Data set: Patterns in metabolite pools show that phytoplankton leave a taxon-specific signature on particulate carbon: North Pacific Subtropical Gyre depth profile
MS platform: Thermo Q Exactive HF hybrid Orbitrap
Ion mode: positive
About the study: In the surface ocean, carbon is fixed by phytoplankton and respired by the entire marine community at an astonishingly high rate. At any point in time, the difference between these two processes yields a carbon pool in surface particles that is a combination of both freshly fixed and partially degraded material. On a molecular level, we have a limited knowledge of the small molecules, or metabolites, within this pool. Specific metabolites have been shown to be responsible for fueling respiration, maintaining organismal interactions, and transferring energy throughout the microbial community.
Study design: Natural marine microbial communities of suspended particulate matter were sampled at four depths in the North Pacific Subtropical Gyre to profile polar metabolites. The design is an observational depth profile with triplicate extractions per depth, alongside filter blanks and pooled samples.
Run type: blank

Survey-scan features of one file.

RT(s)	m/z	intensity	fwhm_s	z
41	437.875	8.6e5	1	-
41	573.851	8.5e5	1	-
41	727.829	8.3e5	1	-
41	641.838	7.2e5	1	-
41	709.826	7.0e5	2	-
41	862.805	6.9e5	1	1
41	777.814	6.6e5	2	-
41	243.942	5.3e6	2	-
41	447.904	4.1e6	2	1
41	379.917	3.9e6	2	1
41	515.892	3.7e6	2	-
41	311.929	3.1e6	2	-
41	697.850	3.0e6	2	1
41	663.856	2.7e6	2	1
41	595.869	2.6e6	2	1
41	629.862	2.3e6	2	1
41	107.967	1.5e6	2	-
41	561.875	1.2e6	2	1
41	175.954	9.7e5	2	-
41	808.326	8.2e5	2	1
41	706.345	8.0e5	1	-
41	774.333	8.0e5	2	1
41	740.339	7.7e5	2	1
41	698.351	7.4e5	2	2
41	638.358	7.3e5	1	-
41	732.345	7.2e5	2	2
41	652.851	7.0e5	2	-
41	842.320	7.0e5	2	1
41	720.839	6.8e5	2	-
42	226.951	1.7e8	3	1
42	430.914	5.9e7	2	1
42	294.939	4.4e7	3	1
42	158.964	4.3e7	3	1
42	90.977	2.4e7	4	1
42	583.879	3.3e6	2	1
42	651.867	3.0e6	2	1
42	731.844	2.9e6	2	1
42	719.854	2.6e6	2	1
42	765.837	2.6e6	2	1
42	787.842	2.4e6	2	1
42	745.353	2.3e6	2	1
42	677.365	2.2e6	2	1
42	799.831	2.2e6	2	1
42	833.825	2.0e6	2	1
42	643.372	1.8e6	2	-
42	867.819	1.7e6	2	1
42	855.829	1.5e6	2	-
42	119.082	1.2e6	6	-
42	575.384	8.4e5	2	-
42	766.339	7.9e5	2	2
42	686.845	7.5e5	2	-
42	779.848	6.4e5	2	-
42	362.926	6.1e7	3	1
42	498.902	4.4e7	2	1
42	566.889	4.0e7	2	1
42	634.876	3.8e7	2	1
42	702.864	3.3e7	2	1
42	770.851	2.5e7	2	1
42	838.839	1.7e7	2	1
42	668.870	1.1e7	2	1
42	736.858	9.7e6	2	1
42	600.883	7.9e6	2	1
42	711.359	2.5e6	2	1
42	703.366	2.2e6	2	1
42	669.372	2.2e6	2	2
42	805.347	2.0e6	2	2
42	779.346	2.0e6	2	-
42	813.340	2.0e6	2	1
42	847.334	1.7e6	2	1
42	532.895	1.5e6	2	1
42	881.328	1.3e6	2	1
42	609.378	1.2e6	2	-
42	567.391	9.1e5	2	-
42	173.079	7.6e5	7	-
42	242.926	7.0e5	2	-
42	564.874	6.5e5	3	1
42	236.072	1.0e7	6	1
42	804.845	8.4e6	2	1
42	872.833	5.1e6	2	1
42	277.098	2.6e6	6	-
42	737.359	2.3e6	2	2
42	250.051	2.2e6	6	1
42	771.353	2.2e6	2	2
42	635.378	1.9e6	2	1
42	839.341	1.8e6	2	2
42	601.384	1.6e6	2	2
42	413.266	1.5e6	6	-
42	873.334	1.4e6	2	1
42	360.911	6.5e5	3	-
42	134.019	7.7e5	4	-
43	140.068	8.8e6	2	1
43	292.923	7.9e5	4	-
43	132.003	7.2e5	4	-
43	428.898	7.1e5	3	-
43	544.895	1.9e6	2	1
43	612.882	1.5e6	2	1
43	680.869	1.2e6	2	1
43	748.857	9.3e5	2	-
43	265.963	8.8e5	2	-
43	272.945	6.2e6	2	1
43	340.932	4.3e6	2	1
43	408.920	3.6e6	2	1
43	204.957	3.3e6	2	1
43	476.907	2.4e6	2	1
44	356.910	3.2e6	2	1
44	424.897	2.6e6	2	-
44	492.885	1.7e6	2	-
44	560.873	1.3e6	1	-
44	628.860	9.4e5	1	-
44	538.878	8.4e5	1	-
44	151.035	4.5e7	2	1
44	123.041	2.8e7	2	1
44	94.046	1.4e7	2	-
44	164.067	8.0e6	2	1
44	220.935	7.3e6	2	1
44	128.020	7.1e6	2	1
44	288.922	7.0e6	2	1
44	141.051	6.5e6	2	1
44	170.041	5.5e6	1	1
44	152.036	5.3e6	2	1
44	103.548	3.6e6	1	-
44	192.062	3.5e6	2	1
44	124.041	3.4e6	2	-
44	100.025	2.6e6	2	1
44	110.009	2.2e6	2	1
44	94.546	2.0e6	2	-
44	265.016	1.8e6	1	1
44	402.903	1.7e6	2	-
44	334.915	1.6e6	1	-
44	180.073	1.5e6	2	-
44	307.954	1.4e6	1	-
44	169.046	1.4e6	2	-
44	94.547	1.2e6	2	-
44	212.980	1.0e6	2	-
44	165.068	1.0e6	2	-
44	121.040	9.4e5	1	-
44	470.891	9.2e5	1	-
44	554.856	8.1e5	2	-
44	146.030	8.1e5	2	1
44	129.020	8.0e5	2	-
44	165.062	7.5e5	1	-
44	118.035	7.2e5	2	-
44	464.874	7.0e5	1	-
44	142.052	6.7e5	2	-
44	622.843	6.5e5	2	-
44	92.041	6.4e5	1	-
44	102.034	1.1e8	2	1
44	139.018	3.7e7	2	1
44	97.992	3.2e7	2	1
44	143.997	2.4e7	2	1
44	111.537	1.4e7	1	1
44	90.526	1.1e7	2	-
44	186.019	9.4e6	2	1
44	102.536	9.3e6	2	-
44	280.993	8.1e6	1	1
44	100.029	4.6e6	2	-
44	116.002	4.6e6	2	-
44	239.967	4.3e6	1	1
44	111.040	4.3e6	2	-
44	91.024	3.5e6	2	-
44	193.974	3.1e6	2	1
44	257.977	3.0e6	1	-
44	102.971	2.7e6	2	-
44	95.044	2.6e6	2	-
44	385.903	2.5e6	2	-
44	350.893	2.2e6	2	-
44	273.955	2.1e6	2	-
44	144.992	2.0e6	2	-
44	418.880	1.9e6	2	-
44	180.045	1.8e6	2	-
44	120.981	1.8e6	2	-
44	232.928	1.7e6	2	-
44	102.533	1.6e6	2	-
44	185.024	1.6e6	2	-
44	214.918	1.5e6	2	-
44	282.905	1.5e6	2	-
44	163.003	1.5e6	2	-
44	323.932	1.5e6	2	-
44	486.868	1.2e6	2	-
44	274.950	1.1e6	2	-
44	299.999	1.1e6	1	-
44	315.977	1.1e6	2	-
44	369.925	1.1e6	1	-
44	112.039	9.6e5	2	-
44	227.045	9.5e5	2	-
44	152.947	9.4e5	2	-
44	129.979	8.9e5	2	-
44	132.050	7.9e5	2	-
44	140.013	6.9e5	2	-
44	181.040	6.9e5	2	-
44	480.851	6.5e5	2	-
45	167.013	1.1e8	2	1
45	125.986	4.3e7	2	1
45	122.547	1.6e7	2	-
45	255.944	1.4e7	2	1
45	296.971	1.2e7	2	1
45	208.040	9.1e6	2	1
45	188.062	4.8e6	2	2
45	110.020	3.9e6	7	-
45	113.964	2.6e6	8	-
